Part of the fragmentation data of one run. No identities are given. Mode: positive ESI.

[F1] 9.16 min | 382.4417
381.3338 <0.06>
382.4431 <1.00>

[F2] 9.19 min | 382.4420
129.0494 <0.03>
214.2574 <0.03>
382.4419 <1.00>

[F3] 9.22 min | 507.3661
195.1016 <0.08>
507.3648 <1.00>

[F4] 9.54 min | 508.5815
506.3605 <0.04>
506.5733 <0.04>
508.5828 <1.00>

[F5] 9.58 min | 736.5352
164.0088 <0.02>
184.0746 <0.15>
733.4367 <0.04>
734.4456 <0.03>
736.5329 <1.00>

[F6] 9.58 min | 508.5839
506.5653 <0.04>
508.5831 <1.00>

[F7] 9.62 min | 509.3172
506.5725 <0.10>
509.3203 <1.00>

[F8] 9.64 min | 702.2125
73.0482 <0.10>
91.0588 <0.11>
149.0439 <0.16>
167.0559 <0.13>
184.0743 <0.28>
223.0638 <0.59>
224.0684 <0.13>
225.0448 <0.24>
267.0003 <0.10>
281.0511 <0.11>
285.0110 <0.40>
286.0099 <0.11>
297.0856 <0.08>
298.0841 <0.09>
299.0632 <0.56>
300.0587 <0.16>
301.0585 <0.12>
308.3009 <0.07>
341.0195 <0.10>
355.0723 <1.00>
356.0726 <0.54>
357.0688 <0.22>
359.0284 <0.49>
360.0300 <0.20>
361.0280 <0.17>
365.1079 <0.10>
371.1030 <0.34>
372.1025 <0.12>
373.0869 <0.10>
429.0894 <0.24>
430.0939 <0.15>
445.1218 <0.15>
575.5082 <0.08>
699.4374 <0.40>
699.9315 <0.19>
700.4474 <0.16>

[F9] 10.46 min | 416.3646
95.0863 <0.02>
107.0511 <0.01>
122.0733 <0.02>
123.0803 <0.02>
135.0786 <0.01>
137.0600 <0.02>
150.0679 <0.17>
151.0761 <1.00>
152.0817 <0.13>
153.0853 <0.02>
164.0796 <0.01>
175.1127 <0.01>
177.0902 <0.04>
178.0946 <0.01>
191.1075 <0.14>
192.1126 <0.03>
205.1226 <0.02>
416.3656 <0.23>

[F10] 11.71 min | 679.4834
157.1034 <0.42>
371.2456 <0.37>
409.2670 <0.47>
409.7730 <0.40>
438.2934 <0.52>
467.3224 <0.37>
467.8131 <0.59>
496.3293 <1.00>
505.3366 <0.48>
554.3795 <0.47>
554.8853 <0.50>
563.3849 <0.37>
583.8998 <0.43>
612.4186 <0.33>
621.4218 <0.41>
670.9493 <0.43>

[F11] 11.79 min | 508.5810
256.3035 <0.02>
508.5814 <1.00>

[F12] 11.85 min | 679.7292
380.2476 <0.64>
400.2587 <0.54>
409.2658 <0.57>
429.2822 <0.52>
438.2888 <1.00>
467.3069 <0.71>
468.3154 <0.72>
496.3296 <0.98>
496.8377 <0.49>
525.3531 <0.69>
554.3721 <0.46>
554.8818 <0.48>
583.3940 <0.79>
583.9036 <0.73>
612.4210 <0.60>
641.4299 <0.43>
641.9371 <0.79>
677.4749 <0.40>

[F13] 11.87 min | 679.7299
117.0914 <0.79>
380.2440 <0.62>
389.2497 <0.60>
429.2791 <0.48>
438.2897 <0.59>
467.8184 <0.61>
496.3263 <0.56>
525.3442 <0.51>
526.3669 <0.66>
554.3759 <1.00>
563.3763 <0.64>
583.3942 <0.75>
583.9015 <0.73>
670.4671 <0.52>

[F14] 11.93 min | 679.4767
117.0912 <0.26>
175.1334 <0.39>
351.2189 <0.26>
380.2480 <0.41>
435.2892 <0.26>
438.2883 <0.38>
447.2997 <0.46>
467.3085 <1.00>
467.8117 <0.34>
468.3155 <0.33>
496.3269 <0.61>
496.8311 <0.54>
525.3506 <0.50>
525.8531 <0.64>
526.3624 <0.26>
554.3667 <0.62>
583.3888 <0.66>
612.4110 <0.36>
612.9108 <0.28>
621.4155 <0.37>
641.4329 <0.43>
670.4647 <0.50>

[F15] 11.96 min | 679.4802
99.0827 <0.35>
313.1888 <0.32>
331.2100 <0.32>
351.2293 <0.35>
380.2469 <0.37>
389.2593 <0.39>
409.2697 <0.75>
409.7699 <0.32>
438.2886 <0.49>
467.3042 <0.87>
467.8086 <0.53>
473.9828 <0.30>
496.3307 <0.67>
525.3499 <0.38>
554.3702 <1.00>
554.8746 <0.69>
583.3981 <0.34>
583.8907 <0.43>
612.4124 <0.63>
612.9200 <0.38>
670.4705 <0.29>

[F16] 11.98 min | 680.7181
117.0900 <0.03>
342.2200 <0.02>
380.2510 <0.04>
389.2495 <0.02>
400.2615 <0.02>
409.2323 <0.02>
409.2693 <0.04>
409.7701 <0.03>
435.2841 <0.03>
438.2890 <0.05>
447.2943 <0.04>
467.2999 <0.04>
467.8103 <0.04>
496.3373 <0.04>
496.8336 <0.06>
497.3437 <0.03>
524.3425 <0.02>
525.3077 <0.02>
525.3506 <0.07>
525.8612 <0.02>
554.3760 <0.05>
554.8703 <0.05>
563.3720 <0.03>
583.3904 <0.05>
584.3948 <0.03>
603.4146 <0.02>
612.4183 <0.04>
641.4285 <0.05>
670.4605 <0.03>
680.7184 <1.00>

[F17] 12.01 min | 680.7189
81.0334 <0.03>
157.1044 <0.02>
371.2399 <0.03>
380.2453 <0.05>
409.2658 <0.06>
409.7713 <0.02>
435.2927 <0.02>
438.2926 <0.08>
438.7869 <0.03>
447.2921 <0.02>
467.3123 <0.07>
467.8116 <0.02>
496.3394 <0.04>
505.3331 <0.02>
525.3538 <0.05>
525.8551 <0.02>
554.3726 <0.05>
554.8770 <0.04>
583.3912 <0.02>
583.8995 <0.03>
612.4124 <0.05>
612.9107 <0.03>
621.4125 <0.04>
641.4376 <0.03>
641.9385 <0.03>
670.9518 <0.05>
680.7172 <1.00>

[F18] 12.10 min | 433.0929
90.9765 <0.12>
158.9646 <0.16>
185.0417 <0.17>
203.0525 <0.30>
226.9503 <0.06>
365.1070 <1.00>
366.1082 <0.16>
367.1190 <0.04>
431.2567 <0.04>

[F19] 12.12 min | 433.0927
90.9765 <0.18>
158.9656 <0.20>
185.0428 <0.17>
203.0526 <0.44>
226.9504 <0.12>
365.1066 <1.00>
366.1059 <0.07>
367.1077 <0.05>

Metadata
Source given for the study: food metagenome
Instrument: maXis
Preparation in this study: Foods extracted in ethanol; C18 reversed-phase UHPLC on a Bruker maXis Impact, positive polarity LC-MS/MS.
Study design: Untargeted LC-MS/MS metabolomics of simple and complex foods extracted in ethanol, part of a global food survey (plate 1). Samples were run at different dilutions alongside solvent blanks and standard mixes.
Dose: 1x dilution
Material: food
Method: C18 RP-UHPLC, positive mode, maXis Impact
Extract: ethanol
Project: FOOD Project - Plate 1
